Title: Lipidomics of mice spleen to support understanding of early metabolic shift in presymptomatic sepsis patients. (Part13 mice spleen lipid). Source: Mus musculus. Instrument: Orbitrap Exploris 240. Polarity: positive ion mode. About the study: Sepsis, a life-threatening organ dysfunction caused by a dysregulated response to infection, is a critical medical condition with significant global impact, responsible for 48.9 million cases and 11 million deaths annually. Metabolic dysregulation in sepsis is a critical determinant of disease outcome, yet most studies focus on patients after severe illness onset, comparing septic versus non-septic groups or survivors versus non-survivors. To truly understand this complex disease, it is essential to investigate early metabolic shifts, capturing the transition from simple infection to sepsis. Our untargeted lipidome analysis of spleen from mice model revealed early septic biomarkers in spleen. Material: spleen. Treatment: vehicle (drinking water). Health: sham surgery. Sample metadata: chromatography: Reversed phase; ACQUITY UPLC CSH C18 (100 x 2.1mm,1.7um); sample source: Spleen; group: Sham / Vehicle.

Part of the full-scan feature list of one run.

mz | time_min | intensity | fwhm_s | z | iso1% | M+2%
281.111 | 0.82 | 2.5e6 | 3 | 1 | 20 | -
295.101 | 0.82 | 1.4e6 | 4 | - | - | -
429.227 | 0.82 | 8.2e5 | 3 | - | - | -
810.041 | 0.82 | 5.3e5 | 5 | - | - | -
327.207 | 0.82 | 4.8e5 | 3 | - | - | -
300.144 | 0.82 | 4.0e5 | 5 | - | - | -
301.285 | 0.82 | 3.3e5 | 3 | - | - | -
214.253 | 0.83 | 1.8e6 | 3 | 1 | 16 | -
390.219 | 0.83 | 1.3e6 | 3 | - | - | -
355.070 | 0.83 | 1.3e6 | 5 | 1 | 32 | -
578.708 | 0.83 | 6.3e5 | 9 | - | - | -
804.492 | 0.83 | 4.2e5 | 7 | - | - | -
682.448 | 0.83 | 3.4e5 | 2 | - | - | -
411.127 | 0.83 | 3.3e5 | 3 | - | - | -
335.133 | 0.84 | 9.8e5 | 5 | 1 | 19 | -
361.249 | 0.84 | 5.3e5 | 3 | - | - | -
755.469 | 0.84 | 4.9e5 | 5 | 1 | 57 | -
381.120 | 0.84 | 3.3e5 | 4 | - | - | -
472.307 | 0.85 | 1.7e6 | 3 | 1 | 36 | -
253.180 | 0.85 | 1.6e6 | 3 | 1 | 15 | -
399.217 | 0.85 | 8.1e5 | 3 | 1 | 25 | -
307.032 | 0.86 | 7.4e5 | 4 | - | - | -
372.311 | 0.86 | 5.7e5 | 4 | 1 | 20 | -
449.327 | 0.86 | 4.3e5 | 4 | 2 | 39 | -
309.031 | 0.86 | 4.1e5 | 4 | - | - | -
427.314 | 0.86 | 3.9e5 | 5 | 2 | 43 | -
407.136 | 0.86 | 3.3e5 | 5 | - | - | -
414.228 | 0.87 | 1.6e6 | 3 | - | - | -
533.286 | 0.87 | 1.5e6 | 4 | 1 | 31 | -
508.384 | 0.87 | 1.1e6 | 3 | 1 | 27 | -
460.197 | 0.87 | 1.1e6 | 4 | 1 | 27 | -
578.040 | 0.87 | 1.0e6 | 10 | 3 | 112 | -
477.223 | 0.87 | 9.3e5 | 4 | - | - | -
792.568 | 0.87 | 8.8e5 | 5 | 1 | 42 | -
304.300 | 0.87 | 8.6e5 | 4 | 1 | 27 | -
283.126 | 0.87 | 7.0e5 | 5 | 1 | 24 | -
230.248 | 0.87 | 6.5e5 | 4 | - | - | -
505.254 | 0.87 | 5.9e5 | 4 | - | - | -
442.259 | 0.87 | 5.3e5 | 4 | - | - | -
309.242 | 0.87 | 5.3e5 | 3 | - | - | -
